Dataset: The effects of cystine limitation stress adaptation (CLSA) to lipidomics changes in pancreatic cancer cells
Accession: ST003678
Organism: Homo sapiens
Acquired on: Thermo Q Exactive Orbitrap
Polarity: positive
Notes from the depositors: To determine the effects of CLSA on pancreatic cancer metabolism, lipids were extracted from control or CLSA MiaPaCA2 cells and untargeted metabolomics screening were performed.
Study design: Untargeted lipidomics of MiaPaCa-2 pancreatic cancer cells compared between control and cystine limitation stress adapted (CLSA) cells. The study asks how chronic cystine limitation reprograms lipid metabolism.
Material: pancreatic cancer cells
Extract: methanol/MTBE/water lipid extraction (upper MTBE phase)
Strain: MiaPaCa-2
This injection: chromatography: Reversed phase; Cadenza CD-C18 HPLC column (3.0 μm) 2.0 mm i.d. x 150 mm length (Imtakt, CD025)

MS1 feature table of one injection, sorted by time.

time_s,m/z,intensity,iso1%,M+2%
646,178.1592,3.3e5,-,-
648,288.2170,2.6e6,14,-
648,422.2754,1.5e6,-,-
648,166.1228,6.0e5,-,-
648,240.2323,5.5e5,-,-
648,351.2573,5.4e5,-,-
648,152.1071,3.6e5,-,-
651,404.2645,3.7e6,-,-
651,446.3115,3.0e6,-,-
651,344.2433,2.2e6,-,-
651,520.3487,1.6e6,-,-
651,474.3433,5.5e5,-,-
651,393.2681,5.4e5,-,-
651,320.2433,5.2e5,-,-
651,338.1810,5.1e5,-,-
651,364.2573,4.7e5,-,-
651,578.3539,4.4e5,-,-
651,164.1435,4.1e5,-,-
651,386.3267,3.8e5,-,-
654,463.3100,1.5e6,-,-
654,414.2853,6.6e5,-,-
654,560.3794,4.9e5,-,-
654,156.1748,4.8e5,-,-
654,159.1938,4.6e5,-,-
654,185.1732,3.7e5,-,-
654,190.1076,3.4e5,-,-
656,144.1748,5.7e6,-,-
656,487.3816,1.7e6,-,-
656,387.2574,3.6e5,-,-
659,411.4311,1.5e6,-,-
659,284.2949,1.1e6,-,-
661,311.3138,1.4e6,-,-
663,854.6501,1.6e6,-,-
663,217.1072,1.4e6,-,-
665,840.6347,3.7e6,-,-
665,391.3058,2.8e6,-,-
665,391.5299,2.4e6,-,-
665,435.3219,2.1e6,-,-
665,868.6657,1.9e6,-,-
665,277.1801,7.5e5,-,-
665,576.4996,6.6e5,-,-
665,149.0182,6.6e5,-,-
667,310.3105,5.2e6,-,-
667,209.0809,5.0e6,-,-
667,882.6818,4.5e6,66,22
667,429.2401,4.3e6,31,-
667,167.0336,3.3e6,-,-
667,391.0345,2.2e6,-,-
667,436.3280,1.1e6,-,-
667,318.3931,9.6e5,-,-
667,508.4001,9.6e5,-,-
667,182.1905,4.7e5,-,-
668,191.0704,2.0e6,-,-
668,506.4208,7.0e5,-,-
668,506.3853,5.6e5,-,-
670,826.6195,1.5e6,-,-
670,841.6379,1.5e6,-,-
670,450.3755,6.3e5,-,-
673,251.1854,8.8e5,-,-
675,158.1905,4.1e6,-,-
675,276.1444,7.9e5,-,-
675,211.1330,4.4e5,-,-
677,298.3106,7.1e5,-,-
677,286.2379,3.3e5,-,-
680,429.3693,8.6e5,-,-
680,462.2704,7.3e5,-,-
680,588.5022,6.4e5,-,-
680,370.3317,5.6e5,-,-
680,356.3159,3.4e5,-,-
682,540.4265,6.0e6,34,-
682,416.3737,2.7e6,30,-
685,399.4312,1.6e6,22,-
685,244.1545,9.2e5,-,-
685,272.1494,8.7e5,-,-
685,404.2282,7.0e5,-,-
685,328.2119,7.0e5,-,-
685,722.4306,6.1e5,-,-
685,152.0707,5.4e5,-,-
685,294.1546,4.0e5,-,-
685,394.2075,3.9e5,-,-
685,438.2337,3.7e5,-,-
685,373.2781,3.5e5,-,-
685,317.2155,3.3e5,-,-
688,413.4467,2.7e6,-,-
688,450.3069,9.7e5,-,-
688,371.3997,8.9e5,-,-
688,344.2069,8.0e5,-,-
688,171.1017,7.0e5,-,-
688,385.4152,6.9e5,-,-
688,342.2640,4.8e5,-,-
688,305.1791,3.4e5,-,-
688,548.3073,3.3e5,-,-
688,197.1174,3.3e5,-,-
691,358.3317,8.1e5,33,-
691,538.1451,5.7e5,-,-
691,188.2285,4.0e5,-,-
691,164.1436,3.4e5,-,-
693,295.2633,1.0e6,26,-
693,400.3787,5.1e5,-,-
693,185.2015,3.5e5,-,-
